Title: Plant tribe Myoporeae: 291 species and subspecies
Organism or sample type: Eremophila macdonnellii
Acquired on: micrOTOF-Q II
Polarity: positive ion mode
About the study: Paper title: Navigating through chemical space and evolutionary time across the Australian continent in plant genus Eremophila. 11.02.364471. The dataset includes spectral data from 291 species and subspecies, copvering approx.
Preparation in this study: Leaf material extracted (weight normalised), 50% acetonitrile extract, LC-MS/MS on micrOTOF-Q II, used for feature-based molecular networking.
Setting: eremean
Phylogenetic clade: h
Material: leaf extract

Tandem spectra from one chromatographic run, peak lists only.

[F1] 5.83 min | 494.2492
81.0675; 10 / 127.0367; 5 / 149.0959; 93 / 150.0992; 10 / 167.1072; 68 / 293.1357; 13 / 311.1469; 100 / 312.1500; 15 / 329.1574; 22 / 330.1540; 8

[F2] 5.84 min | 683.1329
331.0810; 100 / 332.0832; 18 / 507.1079; 10 / 683.1415; 45

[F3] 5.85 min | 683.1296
331.0797; 100 / 332.0835; 17 / 333.0844; 4 / 507.1137; 7

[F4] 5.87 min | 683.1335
331.0810; 100 / 332.0840; 21 / 507.1096; 9 / 683.1414; 34

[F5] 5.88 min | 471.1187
71.0488; 23 / 85.0283; 36 / 129.0525; 19 / 147.0621; 7 / 163.0392; 100 / 164.0412; 8 / 181.0502; 3 / 273.0748; 3 / 325.0898; 10 / 326.0987; 3

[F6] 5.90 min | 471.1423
71.0486; 30 / 85.0287; 40 / 129.0567; 16 / 131.0510; 4 / 147.0664; 8 / 163.0382; 100 / 164.0419; 10 / 325.0916; 8

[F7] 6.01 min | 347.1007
77.0382; 6 / 103.0539; 14 / 107.0470; 6 / 131.0485; 100 / 132.0535; 13 / 135.0453; 11 / 136.0449; 6 / 150.0733; 4 / 163.0389; 20

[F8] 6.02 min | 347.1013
79.0531; 6 / 85.0277; 4 / 103.0520; 10 / 107.0511; 9 / 131.0493; 100 / 132.0513; 18 / 135.0428; 14 / 163.0402; 14 / 249.1094; 4

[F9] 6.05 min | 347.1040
103.0562; 15 / 107.0496; 16 / 131.0481; 100 / 132.0531; 11 / 135.0429; 14 / 163.0379; 15 / 230.1081; 4

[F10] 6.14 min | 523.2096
81.0662; 7 / 93.0637; 7 / 121.0976; 7 / 149.0946; 100 / 150.1043; 7 / 167.1064; 22 / 177.0542; 36 / 195.0619; 10 / 293.1431; 14 / 311.1535; 21

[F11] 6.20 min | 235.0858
91.0576; 9 / 115.0559; 28 / 143.0515; 12 / 144.0576; 11 / 145.0591; 10 / 160.0525; 41 / 172.0546; 8 / 175.0741; 100 / 187.0741; 65 / 188.0775; 13

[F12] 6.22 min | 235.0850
115.0547; 18 / 137.0620; 8 / 143.0525; 13 / 144.0550; 9 / 160.0485; 46 / 172.0499; 13 / 175.0755; 100 / 176.0773; 12 / 187.0760; 48 / 188.0844; 8

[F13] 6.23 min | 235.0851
115.0552; 25 / 143.0472; 22 / 144.0584; 8 / 145.0652; 8 / 160.0510; 50 / 172.0596; 7 / 175.0756; 100 / 176.0772; 14 / 187.0758; 53 / 188.0733; 11

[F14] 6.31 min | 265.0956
69.0681; 9 / 115.0542; 10 / 117.0688; 23 / 145.0652; 73 / 146.0760; 10 / 155.0612; 10 / 173.0600; 100 / 190.0626; 37 / 205.0856; 21 / 217.0861; 28

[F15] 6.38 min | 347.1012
79.0523; 9 / 103.0543; 16 / 107.0501; 12 / 111.0585; 5 / 131.0491; 100 / 132.0543; 19 / 135.0436; 18 / 149.0580; 5 / 163.0400; 19 / 195.0511; 5

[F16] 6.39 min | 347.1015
79.0551; 4 / 103.0538; 13 / 107.0486; 8 / 131.0489; 100 / 132.0532; 10 / 135.0426; 11 / 163.0371; 20

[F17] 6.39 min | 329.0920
77.0367; 3 / 79.0539; 4 / 103.0535; 22 / 107.0489; 8 / 131.0494; 100 / 132.0516; 11 / 135.0435; 11 / 163.0367; 5 / 181.0505; 5

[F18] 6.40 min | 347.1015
79.0521; 6 / 103.0535; 9 / 107.0477; 10 / 131.0492; 100 / 132.0555; 8 / 135.0446; 9 / 163.0409; 13 / 164.0429; 3

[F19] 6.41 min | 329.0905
79.0505; 4 / 103.0541; 15 / 107.0493; 6 / 131.0490; 100 / 132.0518; 13 / 135.0421; 10 / 163.0391; 7 / 181.0444; 5

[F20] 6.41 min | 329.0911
103.0547; 13 / 107.0475; 6 / 131.0493; 100 / 132.0529; 9 / 135.0439; 11 / 163.0396; 6 / 181.0521; 5

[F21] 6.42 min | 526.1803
103.0536; 5 / 107.0487; 6 / 131.0494; 100 / 132.0539; 10 / 135.0426; 30 / 149.0935; 13 / 153.0539; 8 / 163.0385; 30 / 181.0493; 30 / 347.1121; 12

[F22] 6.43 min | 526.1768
131.0489; 100 / 132.0516; 11 / 135.0445; 25 / 149.0959; 6 / 163.0381; 29 / 164.0432; 4 / 181.0509; 20 / 311.0941; 6 / 311.1454; 6 / 347.1072; 9

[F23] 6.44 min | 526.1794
107.0499; 5 / 131.0499; 100 / 132.0541; 7 / 135.0435; 28 / 149.0574; 5 / 163.0386; 30 / 181.0486; 21 / 311.0928; 4 / 329.1045; 5 / 347.1076; 11

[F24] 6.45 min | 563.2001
137.0604; 80 / 138.0620; 16 / 195.0665; 21 / 219.0948; 12 / 249.1070; 22 / 371.1533; 100 / 372.1579; 41 / 401.1633; 39 / 402.1742; 19 / 533.2084; 12

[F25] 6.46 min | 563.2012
137.0583; 26 / 138.0673; 4 / 195.0652; 10 / 249.0677; 4 / 249.1104; 6 / 371.1447; 44 / 372.1570; 7 / 401.1518; 23 / 402.1729; 6 / 563.2091; 100

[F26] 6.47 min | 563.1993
137.0587; 59 / 195.0628; 12 / 205.0861; 9 / 249.1168; 9 / 371.1469; 100 / 372.1507; 13 / 372.2229; 7 / 401.1670; 31 / 402.1479; 9 / 533.2014; 11

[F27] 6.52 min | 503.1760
85.0279; 9 / 127.0379; 10 / 137.0599; 100 / 138.0633; 10 / 161.0591; 14 / 175.0768; 21 / 199.0818; 11 / 292.0951; 9 / 311.1278; 22 / 323.1273; 24

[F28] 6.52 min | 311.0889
103.0537; 24 / 107.0468; 8 / 121.1078; 9 / 131.0475; 89 / 132.0504; 14 / 134.0596; 8 / 135.0432; 14 / 163.0393; 21 / 180.0660; 100 / 181.0619; 12

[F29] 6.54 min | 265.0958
115.0546; 15 / 117.0684; 45 / 145.0648; 98 / 155.0592; 15 / 156.0578; 13 / 173.0588; 100 / 190.0602; 44 / 203.0682; 13 / 205.0837; 18 / 217.0848; 62

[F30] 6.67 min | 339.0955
65.0565; 4 / 85.0310; 4 / 97.0316; 6 / 117.0344; 4 / 145.0260; 38 / 146.0289; 4 / 177.0546; 100 / 178.0568; 12 / 270.0755; 4
